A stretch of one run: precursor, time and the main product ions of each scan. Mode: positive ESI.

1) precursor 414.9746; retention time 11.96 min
big peaks [>30%] at m/z 113.0709, 187.0162, 215.0113, 359.9341, 363.9651.
mid-size peaks [5-30%] at m/z 90.9767, 137.0683, 205.0271, 228.0429, 233.0217, 256.0376, 287.9493, 301.9299, 345.9551.

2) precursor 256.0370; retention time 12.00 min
big peaks [>30%] at m/z 113.0709, 171.0214, 187.0163, 189.0320, 215.0111.
mid-size peaks [5-30%] at m/z 170.0249, 205.0269, 212.0479, 233.0217.
small peaks [<5%] at m/z 85.0760, 256.0381.

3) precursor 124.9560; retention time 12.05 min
big peaks [>30%] at m/z 60.9579, 81.0143, 90.0196.
mid-size peaks [5-30%] at m/z 72.0090, 83.0603, 102.0220.
small peaks [<5%] at m/z 99.0250, 101.0247.

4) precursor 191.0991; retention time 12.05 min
big peaks [>30%] at m/z 105.9630, 128.0193, 149.9528.
mid-size peaks [5-30%] at m/z 110.0086, 120.9490, 123.9725, 126.9719, 140.9513, 141.9596, 144.9825, 146.0298, 146.9746, 151.0354, 167.9633.

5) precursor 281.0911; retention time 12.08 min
big peaks [>30%] at m/z 199.0386, 217.0492.
mid-size peaks [5-30%] at m/z 84.9595, 235.0596, 240.0650.
small peaks [<5%] at m/z 189.0543.

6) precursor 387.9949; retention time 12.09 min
big peaks [>30%] at m/z 199.0388, 217.0495, 250.9007, 268.9112.
mid-size peaks [5-30%] at m/z 84.9596, 206.9112, 222.9057, 224.9216, 235.0602, 240.0653, 290.9790, 291.9271, 308.9898, 318.9769.

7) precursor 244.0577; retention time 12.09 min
big peaks [>30%] at m/z 114.9562, 178.9597, 221.0423.
mid-size peaks [5-30%] at m/z 84.9596, 88.9526, 132.9668, 160.9489, 179.9629, 180.9546, 180.9844, 196.9698, 201.9760, 203.0317, 239.0525.

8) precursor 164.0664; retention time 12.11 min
big peaks [>30%] at m/z 82.0138, 100.0243.
mid-size peaks [5-30%] at m/z 115.0866, 118.0349, 121.9578, 123.0403, 131.0015, 141.0507, 149.0122.
small peaks [<5%] at m/z 123.9548, 140.9724.

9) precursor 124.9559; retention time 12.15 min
big peaks [>30%] at m/z 60.9579, 81.0143, 90.0195.
mid-size peaks [5-30%] at m/z 72.0090, 83.0604, 99.0247.

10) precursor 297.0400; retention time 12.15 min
big peaks [>30%] at m/z 113.0709, 171.0213, 201.0718, 215.0110, 228.0194, 233.0215.
mid-size peaks [5-30%] at m/z 170.0248, 187.0163, 189.0319, 214.0153, 214.9752, 232.9274, 250.9383, 274.0248.

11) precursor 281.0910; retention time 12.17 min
big peaks [>30%] at m/z 199.0386, 217.0493.
mid-size peaks [5-30%] at m/z 84.9596, 235.0597, 240.0651.
small peaks [<5%] at m/z 189.0544.

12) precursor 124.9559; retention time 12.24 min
big peaks [>30%] at m/z 60.9580, 81.0143, 90.0196.
mid-size peaks [5-30%] at m/z 72.0090, 83.0604, 99.0250, 102.0220.
small peaks [<5%] at m/z 84.0445.

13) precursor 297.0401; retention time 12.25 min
big peaks [>30%] at m/z 113.0709, 171.0213, 187.0163, 201.0718, 215.0110, 228.0196, 233.0216.
mid-size peaks [5-30%] at m/z 189.0319, 205.0265, 212.0480, 214.9735, 232.9863, 256.0375, 274.0247.

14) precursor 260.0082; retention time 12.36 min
big peaks [>30%] at m/z 113.0709.
mid-size peaks [5-30%] at m/z 114.0788, 170.9850, 173.0231, 188.0238, 191.0123, 225.8862, 235.8697.
small peaks [<5%] at m/z 115.9792, 149.0121, 155.0126, 173.0009, 177.0074, 187.0170.

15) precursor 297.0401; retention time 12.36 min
big peaks [>30%] at m/z 113.0709, 171.0215, 187.0164, 215.0112, 233.0217.
mid-size peaks [5-30%] at m/z 189.0321, 201.0718, 205.0271, 212.0475, 214.9738, 228.0198, 231.8994, 256.0379, 274.0249.

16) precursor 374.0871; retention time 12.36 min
big peaks [>30%] at m/z 113.0709, 187.0166, 188.0245, 260.0089.
mid-size peaks [5-30%] at m/z 114.0789, 202.0028, 205.0273, 208.0138, 214.0039, 253.8795, 279.8962, 291.8654, 309.8753.
small peaks [<5%] at m/z 200.0260.

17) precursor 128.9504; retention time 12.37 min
big peaks [>30%] at m/z 85.0068, 86.0063, 111.9683.
mid-size peaks [5-30%] at m/z 77.0010, 88.0758, 94.0121, 95.0116.
small peaks [<5%] at m/z 97.0149, 109.0225, 122.0192.

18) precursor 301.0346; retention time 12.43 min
big peaks [>30%] at m/z 113.0709.
mid-size peaks [5-30%] at m/z 114.0788, 187.0164, 188.0242, 202.0026, 208.0139, 214.0035, 236.8768, 253.8804, 254.8873, 260.0087.
small peaks [<5%] at m/z 115.9795, 170.9850, 197.8914.

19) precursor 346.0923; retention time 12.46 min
big peaks [>30%] at m/z 113.0710, 232.0143.
mid-size peaks [5-30%] at m/z 188.0243, 193.0760, 214.0034, 226.8938, 231.0559, 250.0260, 253.8812.
small peaks [<5%] at m/z 115.0869, 115.9794, 208.9541, 273.0408, 305.0227.

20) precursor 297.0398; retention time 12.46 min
big peaks [>30%] at m/z 113.0709, 171.0215, 187.0165, 189.0322, 215.0111, 233.0217.
mid-size peaks [5-30%] at m/z 201.0719, 205.0270, 214.9738, 228.0200, 231.8999, 232.9867, 256.0381, 274.0247.

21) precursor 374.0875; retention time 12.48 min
big peaks [>30%] at m/z 113.0709, 187.0164, 188.0241, 253.8801, 260.0085.
mid-size peaks [5-30%] at m/z 114.0789, 170.9849, 202.0026, 205.0269, 208.0145, 214.0035, 276.8975, 279.8961, 284.0918.

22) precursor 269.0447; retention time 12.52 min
big peaks [>30%] at m/z 187.0163.
mid-size peaks [5-30%] at m/z 113.0709, 183.0111, 205.0268, 228.0428.
small peaks [<5%] at m/z 228.0191.

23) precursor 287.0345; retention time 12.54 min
big peaks [>30%] at m/z 204.9826, 222.9930.
mid-size peaks [5-30%] at m/z 246.0090.

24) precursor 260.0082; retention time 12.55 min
big peaks [>30%] at m/z 113.0709.
mid-size peaks [5-30%] at m/z 114.0789, 177.0073, 188.0243, 191.0116, 208.0140.
small peaks [<5%] at m/z 115.9794, 149.0121, 155.9750, 170.9854, 173.0010, 173.0233, 187.0165.

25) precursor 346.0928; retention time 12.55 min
big peaks [>30%] at m/z 113.0709, 232.0144.
mid-size peaks [5-30%] at m/z 188.0241, 193.0760, 208.0144, 208.8829, 214.0029, 226.8935, 231.0556, 253.8811, 304.9510.
small peaks [<5%] at m/z 186.0088, 202.0035, 224.9266.

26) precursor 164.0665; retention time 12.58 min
big peaks [>30%] at m/z 100.0243, 118.0349.
mid-size peaks [5-30%] at m/z 82.0137, 115.0866, 121.9578, 123.0403, 141.0507, 149.0120.
small peaks [<5%] at m/z 105.0335, 123.9548.

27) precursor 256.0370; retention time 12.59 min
big peaks [>30%] at m/z 113.0709, 171.0215, 187.0163, 189.0320, 215.0112, 233.0218.
mid-size peaks [5-30%] at m/z 205.0268, 212.0481.
small peaks [<5%] at m/z 85.0760, 173.0007, 256.0376.

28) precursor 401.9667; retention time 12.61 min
big peaks [>30%] at m/z 215.0112, 233.0219.
mid-size peaks [5-30%] at m/z 113.0710, 171.0214, 187.0163, 189.0319, 256.0381, 264.8731.
small peaks [<5%] at m/z 205.0267, 282.8831, 304.9512, 308.8077.

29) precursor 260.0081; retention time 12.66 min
big peaks [>30%] at m/z 113.0709.
mid-size peaks [5-30%] at m/z 114.0789, 188.0242.
small peaks [<5%] at m/z 170.9854, 173.0010, 191.0119, 208.0138.

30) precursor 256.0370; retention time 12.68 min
big peaks [>30%] at m/z 113.0709, 171.0215, 187.0164, 189.0320, 215.0112.
mid-size peaks [5-30%] at m/z 205.0269, 212.0484, 233.0218.
small peaks [<5%] at m/z 85.0760, 173.0009.

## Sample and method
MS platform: Q Exactive
Run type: blank
Method: LC-MS/MS, Q Exactive, DDA
Data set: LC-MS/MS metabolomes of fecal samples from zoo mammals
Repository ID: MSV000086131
